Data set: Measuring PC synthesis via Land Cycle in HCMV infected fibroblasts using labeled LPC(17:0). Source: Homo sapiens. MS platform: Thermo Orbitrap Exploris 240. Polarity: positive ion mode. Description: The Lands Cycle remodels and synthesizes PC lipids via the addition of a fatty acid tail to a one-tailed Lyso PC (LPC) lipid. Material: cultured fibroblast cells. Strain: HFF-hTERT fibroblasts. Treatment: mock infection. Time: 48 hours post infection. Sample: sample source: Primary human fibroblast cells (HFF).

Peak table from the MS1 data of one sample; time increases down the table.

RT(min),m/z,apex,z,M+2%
1.81,379.0000,1.1e5,-,-
1.81,251.1255,5.7e4,-,-
1.81,654.0856,5.4e4,-,-
1.81,476.2302,5.3e4,-,-
1.82,367.2690,1.8e5,-,-
1.82,452.2338,1.5e5,-,-
1.82,248.9549,7.0e4,-,-
1.82,326.2307,5.2e4,-,-
1.83,429.2482,1.7e5,-,-
1.83,253.1046,1.1e5,-,-
1.83,415.0883,9.0e4,-,-
1.83,461.2316,8.1e4,-,-
1.83,263.1020,6.5e4,-,-
1.84,804.2136,1.1e5,-,-
1.84,436.2386,1.1e5,-,-
1.84,255.0839,8.3e4,-,-
1.84,499.0240,6.3e4,-,-
1.84,387.1803,6.0e4,-,-
1.84,215.0402,5.7e4,-,-
1.84,353.1572,5.4e4,-,-
1.85,266.1726,5.6e5,-,-
1.85,305.0175,4.8e5,-,-
1.85,226.1801,3.8e5,1,-
1.85,347.0644,3.0e5,-,-
1.85,495.1261,2.9e5,1,-
1.85,431.0949,2.3e5,-,-
1.85,346.9737,2.2e5,-,-
1.85,505.3348,1.1e5,-,-
1.85,502.3853,1.1e5,-,-
1.85,656.1975,1.0e5,-,-
1.85,281.1361,8.2e4,-,-
1.85,227.0402,7.8e4,-,-
1.85,448.2963,7.6e4,-,-
1.85,407.0312,7.4e4,-,-
1.85,446.2748,7.3e4,-,-
1.85,396.9198,6.8e4,-,-
1.85,493.0655,6.7e4,-,-
1.85,350.2302,6.4e4,-,-
1.85,502.1259,6.3e4,-,-
1.85,309.1677,5.7e4,-,-
1.85,566.0875,5.7e4,-,-
1.85,661.1527,5.5e4,-,-
1.85,398.3265,5.5e4,-,-
1.86,333.0488,4.0e5,1,11
1.86,441.2249,2.6e5,-,-
1.86,310.2355,2.5e5,1,-
1.86,425.3110,2.1e5,-,-
1.86,350.9686,2.0e5,-,-
1.86,477.2265,1.8e5,-,-
1.86,395.2428,1.7e5,-,-
1.86,411.2376,1.5e5,-,-
1.86,336.9530,1.4e5,-,-
1.86,440.2123,1.2e5,-,-
1.86,243.0759,1.2e5,-,-
1.86,393.0156,1.2e5,-,-
1.86,251.2006,8.4e4,-,-
1.86,295.1894,8.0e4,-,-
1.86,260.1726,8.0e4,-,-
1.86,368.2411,8.0e4,-,-
1.86,321.0300,7.6e4,-,-
1.86,304.9268,7.5e4,-,-
1.86,520.0454,7.3e4,-,-
1.86,259.1153,7.2e4,-,-
1.86,387.2937,7.0e4,-,-
1.86,211.1303,6.5e4,-,-
1.86,237.1849,6.4e4,-,-
1.86,245.0733,5.4e4,-,-
1.86,277.0811,5.2e4,-,-
1.88,435.2354,3.1e5,-,-
1.88,318.9423,1.6e5,-,-
1.88,470.9020,5.6e4,-,-
1.89,332.9580,2.6e5,-,-
1.89,253.1411,1.1e5,-,-
1.89,270.2427,1.0e5,-,-
1.89,308.2203,9.7e4,-,-
1.89,432.0980,6.7e4,-,-
1.89,433.2195,6.5e4,-,-
1.89,277.1411,5.6e4,-,-
1.89,218.0190,5.6e4,-,-
1.90,267.1566,1.2e5,-,-
1.90,424.9510,1.2e5,-,-
1.90,247.1071,1.0e5,-,-
1.90,254.2115,8.5e4,-,-
1.90,485.0085,7.8e4,-,-
1.90,411.0262,7.6e4,-,-
1.90,353.1166,6.8e4,-,-
1.90,235.2057,5.6e4,-,-
1.90,467.2234,5.1e4,-,-
1.91,366.2252,1.6e5,-,-
1.91,320.0327,8.9e4,-,-
1.91,482.3090,7.7e4,-,-
1.91,209.1536,6.0e4,-,-
1.92,274.2740,5.2e5,1,-
1.92,259.1692,3.1e5,-,-
1.92,354.2616,3.0e5,-,-
1.92,309.1314,1.6e5,-,-
1.92,489.2254,1.4e5,-,-
1.92,352.2459,1.3e5,-,-
1.92,523.3718,1.1e5,-,-
1.92,226.2164,9.8e4,-,-
